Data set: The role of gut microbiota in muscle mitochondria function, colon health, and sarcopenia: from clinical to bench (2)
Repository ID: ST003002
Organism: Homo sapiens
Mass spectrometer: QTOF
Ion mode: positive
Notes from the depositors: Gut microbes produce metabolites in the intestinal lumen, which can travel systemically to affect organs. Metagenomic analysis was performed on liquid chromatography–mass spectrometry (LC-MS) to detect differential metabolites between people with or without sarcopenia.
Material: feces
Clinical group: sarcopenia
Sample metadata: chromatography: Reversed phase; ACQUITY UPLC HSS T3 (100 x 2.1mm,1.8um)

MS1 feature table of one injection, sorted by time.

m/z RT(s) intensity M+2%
225.111 195 1.6e3 -
453.208 195 1.0e3 -
415.253 195 8.0e2 -
249.111 195 5.3e2 -
155.070 195 5.0e2 -
449.198 195 5.0e2 -
325.160 195 4.2e2 -
295.153 195 3.8e2 -
267.159 195 3.8e2 -
181.122 195 2.9e2 -
272.936 195 2.6e2 -
237.157 195 9.8e2 -
269.137 195 8.2e2 -
225.148 195 3.8e2 -
145.134 195 3.8e2 -
309.169 195 3.7e2 -
179.107 195 3.2e2 -
193.122 195 3.1e2 -
295.114 195 2.9e2 -
239.089 195 2.7e2 -
279.132 196 6.3e2 -
191.107 196 4.9e2 -
242.101 196 4.6e2 -
123.080 196 4.2e2 -
83.050 196 2.7e2 -
281.136 196 5.3e2 -
297.191 196 5.3e2 -
241.144 196 4.5e2 -
285.098 196 2.6e2 -
167.106 197 1.6e3 -
209.117 197 1.3e3 -
185.114 197 8.6e2 -
245.095 197 5.9e2 -
251.128 197 5.3e2 -
181.085 197 4.8e2 -
93.070 197 4.4e2 -
332.217 197 2.9e2 -
282.191 197 8.1e2 -
273.136 199 4.3e2 -
240.987 201 3.0e2 -
210.110 202 1.3e3 -
279.170 202 8.6e2 -
156.101 202 1.8e3 -
138.092 202 1.0e3 -
110.096 202 4.7e2 -
250.180 202 4.1e2 -
107.966 202 3.4e2 -
497.234 203 9.4e2 -
495.241 203 5.7e2 -
346.212 203 3.6e2 -
490.284 204 6.5e2 -
422.997 204 8.5e2 -
494.989 204 3.7e2 -
353.206 204 5.8e2 -
323.146 204 3.4e2 -
496.987 204 3.2e2 -
171.092 205 1.1e3 -
283.115 205 5.7e2 -
115.075 205 4.8e2 -
213.043 205 3.9e2 -
316.223 205 3.1e2 -
169.123 205 3.0e2 -
191.107 205 2.9e2 -
269.136 205 7.1e2 -
184.143 205 6.5e2 -
184.096 205 6.2e2 -
281.093 205 3.8e2 -
338.206 206 5.8e2 -
123.081 206 3.8e2 -
577.232 206 6.0e2 -
177.948 206 3.6e2 -
74.932 206 3.2e2 -
155.069 206 3.1e2 -
211.095 206 2.9e2 -
314.175 207 5.0e2 -
71.953 207 3.8e2 -
223.094 207 6.5e2 -
104.993 207 6.1e2 -
291.083 207 5.2e2 -
249.134 207 4.1e2 -
107.050 207 3.5e2 -
330.202 208 1.4e3 -
255.121 208 2.6e2 -
337.132 209 3.1e2 -
625.266 209 3.0e2 -
199.133 209 2.6e2 -
323.150 210 4.7e2 -
240.987 210 2.7e2 -
283.113 210 1.0e3 -
266.103 210 8.2e2 -
288.084 210 3.9e2 -
541.261 211 8.2e2 -
293.136 211 2.7e2 -
121.102 211 1.8e3 -
214.047 211 1.8e3 -
181.122 211 1.2e3 -
230.012 211 1.1e3 -
191.107 211 1.0e3 -
245.186 211 6.4e2 -
210.114 211 6.2e2 -
